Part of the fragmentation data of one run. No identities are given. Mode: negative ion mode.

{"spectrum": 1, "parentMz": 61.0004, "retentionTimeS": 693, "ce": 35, "data": [[60.992, 999]]}

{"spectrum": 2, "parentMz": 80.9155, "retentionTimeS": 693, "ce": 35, "data": [[64.018, 10], [65.013, 32], [80.916, 999]]}

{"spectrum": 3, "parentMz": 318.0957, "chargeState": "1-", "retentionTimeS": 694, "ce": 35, "data": [[60.992, 163], [75.978, 42], [78.958, 430], [83.039, 34], [96.968, 81], [125.000, 178], [152.995, 194], [171.006, 999], [181.027, 44], [182.057, 49], [195.023, 37], [197.021, 259], [226.048, 87], [251.964, 36], [264.942, 41], [265.929, 46], [265.944, 238], [269.918, 68], [278.901, 35], [281.239, 36], [282.907, 45], [291.907, 51], [291.923, 97], [291.956, 66], [295.897, 71], [309.933, 49], [309.953, 46]]}

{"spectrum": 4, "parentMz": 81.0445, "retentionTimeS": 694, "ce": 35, "data": [[64.018, 32], [65.013, 184], [81.045, 999]]}

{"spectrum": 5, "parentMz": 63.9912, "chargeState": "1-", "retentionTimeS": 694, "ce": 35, "data": [[60.992, 6], [63.991, 999]]}

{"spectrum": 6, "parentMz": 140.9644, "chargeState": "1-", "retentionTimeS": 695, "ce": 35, "data": [[63.961, 56], [74.993, 999], [140.964, 21]]}

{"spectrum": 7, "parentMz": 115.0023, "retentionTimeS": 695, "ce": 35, "data": [[71.013, 999], [71.049, 40], [73.039, 30], [74.993, 89], [115.002, 82]]}

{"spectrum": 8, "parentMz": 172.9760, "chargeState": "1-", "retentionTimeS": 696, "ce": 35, "data": [[59.013, 23], [74.993, 311], [76.969, 23], [85.065, 21], [90.970, 91], [111.044, 33], [111.080, 22], [129.055, 96], [132.055, 46], [132.983, 619], [133.984, 22], [154.946, 999], [155.946, 24], [172.976, 588]]}

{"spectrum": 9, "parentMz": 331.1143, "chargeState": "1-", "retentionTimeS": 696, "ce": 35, "data": [[61.057, 182], [73.028, 214], [75.008, 999], [80.002, 188], [111.850, 194], [121.076, 248], [123.092, 649], [135.092, 428], [153.102, 772], [163.087, 658], [181.097, 581], [193.098, 560], [197.092, 351], [204.158, 246], [211.108, 805], [225.124, 839], [239.103, 942], [243.135, 740], [251.103, 245], [264.944, 424], [269.114, 904], [282.909, 376], [287.125, 330], [288.017, 256], [290.829, 232], [304.935, 672], [322.096, 270], [322.934, 556]]}

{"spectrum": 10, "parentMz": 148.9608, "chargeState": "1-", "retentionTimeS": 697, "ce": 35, "data": [[74.993, 557], [90.932, 20], [90.970, 12], [106.040, 16], [148.961, 999]]}

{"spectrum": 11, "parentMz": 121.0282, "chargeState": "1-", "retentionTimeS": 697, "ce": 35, "data": [[61.987, 56], [65.997, 177], [69.063, 49], [93.033, 397], [94.992, 71], [121.028, 999]]}

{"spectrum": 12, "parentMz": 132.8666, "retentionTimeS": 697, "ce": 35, "data": [[65.013, 31], [74.993, 329], [91.029, 31], [93.000, 83], [132.867, 999]]}

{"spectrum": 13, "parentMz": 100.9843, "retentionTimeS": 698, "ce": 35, "data": [[56.995, 434], [57.033, 151], [58.029, 212], [60.992, 156], [66.892, 123], [74.993, 999], [98.893, 89]]}

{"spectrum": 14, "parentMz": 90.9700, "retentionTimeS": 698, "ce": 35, "data": [[50.002, 12], [52.078, 7], [59.966, 8], [62.015, 6], [74.990, 67], [77.871, 7], [90.970, 999]]}

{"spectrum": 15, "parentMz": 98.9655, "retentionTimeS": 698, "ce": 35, "data": [[60.992, 999], [69.977, 966], [73.074, 939]]}

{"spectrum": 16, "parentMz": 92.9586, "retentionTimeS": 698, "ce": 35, "data": [[62.046, 56], [65.013, 283], [65.038, 104], [65.997, 104], [73.010, 511], [74.989, 137], [90.075, 59], [90.970, 143], [92.959, 999]]}

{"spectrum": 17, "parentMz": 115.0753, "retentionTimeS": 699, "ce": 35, "data": [[71.013, 999], [71.049, 28], [73.039, 31], [74.993, 85], [115.075, 206]]}

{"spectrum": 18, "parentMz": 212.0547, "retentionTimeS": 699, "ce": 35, "data": [[63.961, 436], [64.969, 999], [92.049, 269], [93.033, 33], [134.027, 39], [136.043, 233], [141.001, 411], [146.097, 388], [148.112, 615], [156.012, 206]]}

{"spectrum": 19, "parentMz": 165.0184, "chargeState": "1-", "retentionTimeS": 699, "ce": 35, "data": [[82.040, 28], [90.970, 79], [121.028, 999], [149.009, 36], [165.019, 115]]}

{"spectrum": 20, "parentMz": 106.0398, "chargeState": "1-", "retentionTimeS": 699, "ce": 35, "data": [[59.995, 20], [64.018, 110], [65.013, 154], [79.029, 7], [103.919, 6], [106.040, 999]]}

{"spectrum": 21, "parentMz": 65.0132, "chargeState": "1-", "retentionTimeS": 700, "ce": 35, "data": [[64.005, 26], [64.969, 16], [64.988, 8], [65.013, 999]]}

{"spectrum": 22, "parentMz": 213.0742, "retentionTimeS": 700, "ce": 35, "data": [[63.961, 100], [64.969, 211], [65.968, 14], [66.965, 8], [92.049, 31], [93.053, 36], [136.043, 29], [137.046, 15], [141.001, 41], [142.004, 53], [146.097, 9], [147.100, 72], [148.112, 14], [149.115, 119], [156.011, 17], [157.015, 22], [213.078, 999]]}

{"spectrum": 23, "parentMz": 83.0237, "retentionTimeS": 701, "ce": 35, "data": [[52.998, 8], [66.958, 64], [83.024, 999]]}

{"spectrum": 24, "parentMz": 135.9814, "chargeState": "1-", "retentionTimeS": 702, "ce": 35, "data": [[52.011, 38], [61.987, 61], [63.961, 49], [96.032, 68], [106.040, 61], [118.040, 52], [133.984, 89], [135.982, 999]]}

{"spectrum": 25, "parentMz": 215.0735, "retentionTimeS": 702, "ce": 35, "data": [[64.969, 8], [65.957, 105], [66.965, 217], [74.992, 18], [78.917, 8], [92.049, 25], [93.053, 34], [132.983, 23], [136.023, 8], [138.038, 25], [139.042, 20], [142.996, 42], [144.000, 54], [144.008, 52], [147.100, 87], [148.961, 120], [149.115, 138], [158.007, 12], [159.010, 30], [159.017, 5], [171.019, 10], [171.065, 5], [172.003, 6], [174.940, 27], [188.953, 7], [192.951, 23], [192.972, 9], [215.074, 999]]}

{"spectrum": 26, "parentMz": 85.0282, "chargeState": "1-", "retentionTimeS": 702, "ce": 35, "data": [[68.955, 155], [79.024, 107], [85.028, 999]]}

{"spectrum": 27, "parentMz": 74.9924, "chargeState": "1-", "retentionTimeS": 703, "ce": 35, "data": [[74.993, 999]]}

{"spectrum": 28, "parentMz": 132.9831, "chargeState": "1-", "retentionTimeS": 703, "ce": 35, "data": [[74.993, 85], [91.029, 6], [93.000, 18], [132.983, 999]]}

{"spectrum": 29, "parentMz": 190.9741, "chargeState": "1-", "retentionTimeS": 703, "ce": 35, "data": [[74.993, 7], [90.970, 17], [132.983, 39], [150.958, 11], [164.938, 41], [190.974, 999]]}

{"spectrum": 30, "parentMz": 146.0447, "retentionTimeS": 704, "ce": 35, "data": [[81.045, 33], [85.028, 999], [102.055, 92], [105.045, 40], [146.045, 135]]}

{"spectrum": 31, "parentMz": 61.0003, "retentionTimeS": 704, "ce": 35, "data": [[60.992, 999]]}

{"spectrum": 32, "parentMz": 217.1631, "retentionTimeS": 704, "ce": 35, "data": [[74.993, 854], [78.918, 324], [80.916, 849], [99.120, 299], [109.969, 267], [134.981, 513], [145.011, 467], [150.958, 999], [169.205, 303], [176.937, 326], [180.893, 241], [190.975, 430]]}

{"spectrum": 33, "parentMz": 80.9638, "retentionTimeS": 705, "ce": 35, "data": [[64.018, 39], [65.013, 137], [80.964, 999]]}

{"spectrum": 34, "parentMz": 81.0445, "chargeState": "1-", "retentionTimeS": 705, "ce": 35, "data": [[64.018, 55], [65.013, 182], [81.045, 999]]}

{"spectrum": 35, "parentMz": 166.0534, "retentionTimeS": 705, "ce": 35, "data": [[74.992, 10], [79.956, 472], [80.964, 30], [121.028, 25], [122.032, 173], [124.051, 11], [150.008, 12], [166.053, 999]]}

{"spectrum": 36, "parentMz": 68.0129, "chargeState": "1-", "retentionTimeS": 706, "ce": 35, "data": [[50.002, 380], [50.302, 13], [57.513, 12], [58.562, 11], [65.997, 33], [68.013, 999]]}

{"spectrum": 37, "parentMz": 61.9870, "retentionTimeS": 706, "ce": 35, "data": [[61.987, 999], [61.995, 146]]}

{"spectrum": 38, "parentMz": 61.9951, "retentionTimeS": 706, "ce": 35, "data": [[61.987, 999], [61.995, 144]]}

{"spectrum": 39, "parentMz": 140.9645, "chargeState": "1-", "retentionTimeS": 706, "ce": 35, "data": [[63.961, 39], [74.993, 999]]}

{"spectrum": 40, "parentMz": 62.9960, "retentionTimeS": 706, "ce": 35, "data": [[60.992, 6], [62.996, 999]]}

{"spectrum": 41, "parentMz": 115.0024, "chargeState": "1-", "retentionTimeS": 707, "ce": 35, "data": [[71.013, 999], [71.049, 47], [73.039, 27], [74.993, 88], [115.002, 78]]}

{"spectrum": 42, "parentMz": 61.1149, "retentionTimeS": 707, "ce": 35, "data": [[60.992, 999]]}

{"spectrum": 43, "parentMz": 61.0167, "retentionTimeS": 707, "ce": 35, "data": [[60.992, 999]]}

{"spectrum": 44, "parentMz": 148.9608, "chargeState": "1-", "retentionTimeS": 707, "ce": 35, "data": [[74.993, 572], [75.993, 15], [106.040, 13], [148.961, 999]]}

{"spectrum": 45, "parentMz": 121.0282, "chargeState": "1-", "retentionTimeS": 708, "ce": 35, "data": [[61.987, 82], [65.997, 144], [69.093, 60], [72.000, 64], [93.033, 420], [94.028, 63], [94.992, 79], [121.028, 999]]}

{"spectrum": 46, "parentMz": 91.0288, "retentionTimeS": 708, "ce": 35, "data": [[50.002, 166], [59.966, 74], [74.990, 762], [91.029, 999]]}

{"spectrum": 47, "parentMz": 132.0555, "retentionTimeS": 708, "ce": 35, "data": [[50.002, 45], [58.906, 45], [64.018, 56], [65.013, 143], [67.029, 603], [74.993, 405], [77.013, 58], [81.045, 170], [91.029, 999], [105.045, 336], [132.056, 965]]}

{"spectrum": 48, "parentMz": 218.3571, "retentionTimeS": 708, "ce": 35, "data": [[51.569, 771], [61.328, 846], [63.553, 789], [63.575, 927], [65.931, 925], [66.363, 802], [69.751, 800], [72.259, 999], [123.620, 901]]}

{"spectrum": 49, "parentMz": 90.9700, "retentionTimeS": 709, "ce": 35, "data": [[50.002, 32], [59.966, 14], [64.018, 8], [74.989, 87], [78.008, 8], [90.970, 999]]}

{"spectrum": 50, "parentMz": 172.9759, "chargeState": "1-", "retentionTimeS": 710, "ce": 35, "data": [[57.033, 24], [74.993, 487], [85.065, 35], [90.970, 137], [91.029, 28], [94.979, 21], [111.044, 44], [111.080, 33], [129.055, 137], [132.983, 999], [133.984, 23], [154.946, 687], [172.976, 864]]}

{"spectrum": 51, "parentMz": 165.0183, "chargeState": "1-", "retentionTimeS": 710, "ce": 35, "data": [[82.040, 33], [90.970, 73], [121.028, 999], [149.009, 35], [165.019, 122]]}

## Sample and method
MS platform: Q Exactive
Run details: run type: pooled QC; method: HILIC negative mode DDA; material: Marine particulate matter; chromatography: HILIC; SeQuant ZIC- pHILIC (150 x 2.1mm,5um)
Project: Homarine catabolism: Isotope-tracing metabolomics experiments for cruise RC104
